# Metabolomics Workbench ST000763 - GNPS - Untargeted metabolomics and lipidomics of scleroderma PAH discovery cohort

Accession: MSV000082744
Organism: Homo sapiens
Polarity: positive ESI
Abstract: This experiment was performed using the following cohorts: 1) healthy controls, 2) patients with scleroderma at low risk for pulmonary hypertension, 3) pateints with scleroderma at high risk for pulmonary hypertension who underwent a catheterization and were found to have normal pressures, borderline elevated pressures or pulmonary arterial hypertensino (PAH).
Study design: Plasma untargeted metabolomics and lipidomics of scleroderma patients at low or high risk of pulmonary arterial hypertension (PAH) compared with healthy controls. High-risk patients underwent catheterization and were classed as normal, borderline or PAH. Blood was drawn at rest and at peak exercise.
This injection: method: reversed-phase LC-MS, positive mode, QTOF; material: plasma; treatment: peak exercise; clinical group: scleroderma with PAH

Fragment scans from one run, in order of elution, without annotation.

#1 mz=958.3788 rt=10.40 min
      m/e       int
-------------------
  59.0639         4
  74.0983         4
  83.0868         2
 100.1137        16
 101.1151         4
 102.1290         6
 605.5522         2
 955.2432         2
 955.8254         2
 958.3737       100

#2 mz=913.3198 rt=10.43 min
      m/e       int
-------------------
 264.2676         5
 591.5330         9
 608.8577        26
 609.8654        29
 610.8708        25
 611.8774        16
 612.8821         9
 614.6195         5
 894.8613        24
 913.3192       100

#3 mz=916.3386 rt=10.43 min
      m/e       int
-------------------
 610.8732         5
 611.8775        47
 612.8848        43
 613.8894        16
 614.8885         2
 897.8753         1
 916.3393       100

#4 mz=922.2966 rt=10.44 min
      m/e       int
-------------------
 577.5366         1
 603.5384         1
 612.8680         1
 614.8948         1
 616.8989         2
 617.9223         1
 633.8552         1
 905.7581         1
 919.4084         1
 922.2986       100

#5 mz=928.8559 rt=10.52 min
      m/e       int
-------------------
 603.5323        16
 604.5341        44
 605.5433        80
 606.5508       100
 607.5552        98
 626.5231        25
 627.5259        47
 628.5377        41
 629.5408        60
 911.7956        68

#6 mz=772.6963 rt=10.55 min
      m/e       int
-------------------
  55.0547         1
  83.0882         2
 100.1140        32
 184.0729         4
 184.0827         2
 343.1867         1
 343.2089         2
 344.1993         3
 370.3541         1
 772.6964       100

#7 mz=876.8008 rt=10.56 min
      m/e       int
-------------------
 265.2520         7
 575.5001        25
 577.5146       100
 579.0899         4
 579.5272        23
 603.5297        82
 605.5396         5
 859.7714        15
 873.9937         4
 876.7951        57

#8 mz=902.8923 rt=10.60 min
      m/e       int
-------------------
 263.2368         5
 265.2525         5
 339.2888         5
 575.5019         5
 577.5174         4
 601.5154        63
 603.5308       100
 605.5453        56
 629.5491         9
 885.7873        31

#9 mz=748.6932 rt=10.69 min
      m/e       int
-------------------
  55.0575         1
  83.0867         2
 100.1132        39
 319.1957         2
 320.1974         1
 369.3545         1
 370.3495         2
 379.2230         1
 380.2250         1
 748.6943       100

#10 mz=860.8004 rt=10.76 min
      m/e       int
-------------------
 559.5094         7
 561.5258        29
 563.5377        56
 565.5583        30
 573.4882         7
 575.5067         9
 587.5357        54
 601.5202        11
 843.7764        20
 860.7971       100

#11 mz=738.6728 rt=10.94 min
      m/e       int
-------------------
  88.0763        86
  88.1147        68
 100.1152         8
 369.3508        11
 432.2753        26
 432.3178         9
 433.2794        12
 580.5291        54
 703.5696       100
 721.6868        16

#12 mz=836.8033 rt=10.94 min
      m/e       int
-------------------
 184.0728         5
 535.5118         6
 537.5220        74
 551.5056         7
 563.5398       100
 565.5538         8
 577.5188        15
 579.5302         5
 819.7838        13
 836.8016        67

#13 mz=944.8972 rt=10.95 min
      m/e       int
-------------------
 575.5031         5
 587.5027        11
 601.5172        62
 603.5327        25
 645.5800       100
 647.5961        71
 659.5944        10
 671.5978         6
 926.9261         5
 927.8318        13

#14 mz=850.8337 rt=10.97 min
      m/e       int
-------------------
 549.5172         7
 551.5349        87
 563.5366        16
 565.5217         3
 577.5350       100
 591.5547         4
 605.5502         2
 799.6259         4
 815.6559         5
 833.7933        14

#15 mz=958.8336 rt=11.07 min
      m/e       int
-------------------
 573.4855         8
 601.5162       100
 603.5322         5
 657.5781         4
 659.5943        94
 661.6099        92
 663.6259         7
 685.6093         6
 687.6231         4
 941.8505        22

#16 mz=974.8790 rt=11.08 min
      m/e       int
-------------------
 603.5298        26
 604.5345        27
 605.5406        38
 659.5983        13
 661.6198        17
 673.6068        22
 674.6156        73
 675.6182       100
 677.6365         9
 957.8767        10

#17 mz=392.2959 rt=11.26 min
      m/e       int
-------------------
  57.0735         3
  71.0874         4
 113.1329         3
 149.0231       100
 150.0266        49
 167.0336        12
 168.0371         6
 271.9424         3
 279.1585         4
 280.1623         8

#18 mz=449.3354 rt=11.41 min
      m/e       int
-------------------
  59.0626        48
  88.1119         4
 279.1389         3
 348.1942         3
 366.1804         4
 366.2382         3
 388.9978         4
 389.2476         5
 407.1893         4
 449.3366       100

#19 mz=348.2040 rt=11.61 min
      m/e       int
-------------------
  98.9855        43
 113.0611        19
 176.9899        25
 183.9862         9
 252.9963        27
 254.9972        14
 262.9813        10
 276.8936        36
 294.9057        20
 331.0023       100

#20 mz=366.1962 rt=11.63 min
      m/e       int
-------------------
  88.1136        27
 181.0607         7
 201.0449        17
 223.1116         6
 263.0151         5
 279.0933       100
 282.1823         3
 296.9149         2
 305.9551         3
 366.1964        32

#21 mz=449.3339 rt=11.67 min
      m/e       int
-------------------
  59.0630        55
 350.1821         4
 350.3388         9
 366.1580         3
 366.1876         4
 366.2162         6
 389.0244         4
 405.0166         3
 407.2137         4
 449.3367       100

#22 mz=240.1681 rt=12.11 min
      m/e       int
-------------------
  85.0410        51
 127.0868       100
 128.0514         5
 149.0224         8
 156.1100         5
 180.9793        23
 181.0948         5
 198.0876        15
 198.1220         9
 240.1688        30

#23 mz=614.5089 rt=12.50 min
      m/e       int
-------------------
 100.1129        24
 281.0145         5
 295.0309         2
 549.3287         2
 563.3439         8
 579.3743         8
 579.5351         2
 597.3866         3
 597.4517         2
 614.5158       100

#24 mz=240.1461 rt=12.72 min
      m/e       int
-------------------
  84.0841         5
  85.0411        50
 114.0309         4
 127.0867       100
 149.0258         5
 179.9936         4
 180.9778        43
 198.0890        13
 198.1239        13
 223.1032         6

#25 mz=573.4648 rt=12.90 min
      m/e       int
-------------------
  59.0629        23
 100.1109         1
 261.1133         1
 335.1200         2
 453.2326         2
 455.2227         4
 513.1704         1
 513.1983         5
 513.2342         3
 573.4632       100

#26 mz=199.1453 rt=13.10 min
      m/e       int
-------------------
  57.9375         9
  98.9620        20
  98.9761        55
 113.9846         7
 116.9493        13
 157.0961        26
 157.9733        68
 158.0128        38
 180.9789        12
 199.1437       100

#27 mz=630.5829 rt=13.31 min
      m/e       int
-------------------
  83.0867         3
 100.1129        31
 240.1674         3
 414.2591         4
 531.2838         2
 531.3950         8
 552.2999         6
 570.3055        12
 613.4587         2
 630.5786       100

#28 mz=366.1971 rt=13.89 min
      m/e       int
-------------------
  88.1132        37
 201.0457        13
 223.1058         4
 261.9886         2
 263.0213         4
 265.1302         2
 279.0931       100
 282.1823         3
 305.9652         3
 324.1905         3

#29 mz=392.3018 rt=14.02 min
      m/e       int
-------------------
  71.0878         3
 149.0232       100
 150.0264        50
 167.0339        12
 168.0375         6
 271.9407         3
 279.1595         3
 280.1624         7
 296.9158         3
 314.9246         3

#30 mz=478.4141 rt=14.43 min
      m/e       int
-------------------
  88.0765        11
  88.1132       100

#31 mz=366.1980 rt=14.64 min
      m/e       int
-------------------
  88.0769         3
  88.1134        38
 100.1131         3
 201.0478        13
 223.1051         4
 261.9927         2
 263.0167         3
 279.0925       100
 282.1797         3
 366.1988        36

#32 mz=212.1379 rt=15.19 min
      m/e       int
-------------------
  84.0825        11
  89.0616         8
 128.0450        23
 129.1375        13
 129.9863         3
 133.0820         5
 170.0953        22
 170.1293        16
 195.1207        70
 212.1387       100

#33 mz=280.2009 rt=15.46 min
      m/e       int
-------------------
  98.9763        94
 149.0236        56
 150.0260        55
 158.9966        36
 159.0322        44
 160.0006        34
 160.0357        43
 202.0495        55
 238.1541        41
 280.2011       100

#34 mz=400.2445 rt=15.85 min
      m/e       int
-------------------
  74.0985        10
  88.0774        21
  88.1133       100
 100.1131         4
 128.9545         4
 271.1563         5
 279.9334         3
 339.9682        11
 383.2785         4
 400.2478        62

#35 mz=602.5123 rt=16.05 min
      m/e       int
-------------------
  88.0769        47
  88.1128       100
 100.1123         4
 525.2208         6
 542.2709         4

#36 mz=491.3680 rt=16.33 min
      m/e       int
-------------------
  55.0566         2
  83.0880         8
  84.0900         3
 100.1128       100
 101.1152        32
 149.0226         3
 150.0284         2
 392.2868         5
 403.0070         1
 408.2146         3

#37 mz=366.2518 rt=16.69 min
      m/e       int
-------------------
  88.0769         4
  88.1134        48
 100.1141         3
 201.0468        12
 223.1068         5
 263.0200         2
 279.0938       100
 282.1811         3
 324.1993         3
 331.2499         3

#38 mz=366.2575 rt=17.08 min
      m/e       int
-------------------
  88.0768         3
  88.1134        45
 100.1132         3
 201.0468        11
 223.1064         4
 279.0929       100
 282.1824         2
 283.1376         2
 331.2557         2
 366.2612        16

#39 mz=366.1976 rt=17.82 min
      m/e       int
-------------------
  88.1132        22
 201.0458        10
 223.1064         7
 279.0942       100
 286.8937         6
 296.9150         8
 314.9296         7
 324.1912         6
 331.9526         5
 366.1971        27

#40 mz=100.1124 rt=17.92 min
      m/e       int
-------------------
  53.0422         4
  55.0576       100
  83.0873        68
 100.1139        51

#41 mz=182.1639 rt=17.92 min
      m/e       int
-------------------
  58.0659         3
  84.0857        12
  98.9811        13
  99.0991        13
 101.1107         9
 182.1628       100

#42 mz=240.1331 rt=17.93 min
      m/e       int
-------------------
  84.0838         6
  85.0415        33
 127.0872        86
 164.0777        13
 177.0542         5
 195.1222        15
 198.0905        29
 240.1348       100

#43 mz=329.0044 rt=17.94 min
      m/e       int
-------------------
  98.9850        77
 128.9526        12
 174.9920        47
 176.9862        22
 222.0521         4
 252.9902        16
 329.0060       100

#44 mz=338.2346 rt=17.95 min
      m/e       int
-------------------
  83.0878        16
  84.0851         5
 100.1131       100
 101.0624        12
 169.1064        15
 236.1436        14
 239.1405        54
 255.1348         5
 255.1443        14
 296.1944        10

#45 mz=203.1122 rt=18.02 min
      m/e       int
-------------------
  82.9997       100
 101.0086        79
 102.9544         9
 111.0392         5
 128.9521        27
 143.0165        39
 143.0329         6
 143.0571        65
 161.0670         8
 203.1142        45

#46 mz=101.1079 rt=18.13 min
      m/e       int
-------------------
  53.0412         1
  54.0431         2
  55.0579        20
  56.0605        37
  59.0635        21
  82.9976         1
  83.0850         3
  84.0905        38
 101.1119       100

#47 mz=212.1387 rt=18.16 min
      m/e       int
-------------------
  84.0829        14
  89.0613        21
 101.1119         4
 113.0686         9
 127.0868        11
 128.0484        10
 129.1395        10
 170.0809         5
 195.1209        68
 212.1388       100

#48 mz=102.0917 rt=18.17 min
      m/e       int
-------------------
  56.0606         1
  57.0710         2
  58.0693        10
  59.0674         1
  60.0476        90
  60.0841        18
  72.0836         2
  74.0990         7
 102.0932       100

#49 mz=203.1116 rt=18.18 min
      m/e       int
-------------------
  82.9992       100
 101.0105        70
 101.9489         2
 101.9717         2
 102.9990         7
 125.0259         8
 128.9512         8
 143.0208        26
 143.0356         9
 143.0551        64

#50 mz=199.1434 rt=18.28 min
      m/e       int
-------------------
  97.9918        12
  98.9621        15
  98.9761        93
 116.9484        15
 138.9674        10
 140.0027        11
 157.0990        21
 157.9745        56
 158.0145        48
 199.1438       100

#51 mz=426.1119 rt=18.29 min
      m/e       int
-------------------
  83.0854        10
 100.1140       100
 204.9426         9
 217.9665         6
 303.8453         9
 305.9513         6
 322.0099         7
 365.9356        10
 366.0124         6
 426.1118        62

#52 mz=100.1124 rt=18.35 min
      m/e       int
-------------------
  53.0419         5
  55.0581       100
  83.0877        66
 100.1144        51

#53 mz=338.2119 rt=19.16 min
      m/e       int
-------------------
  84.0825        19
 100.1130        77
 216.9494         9
 236.1400         9
 237.1219        13
 239.1396        49
 254.1787        10
 255.1411        21
 296.1969        23
 338.2140       100
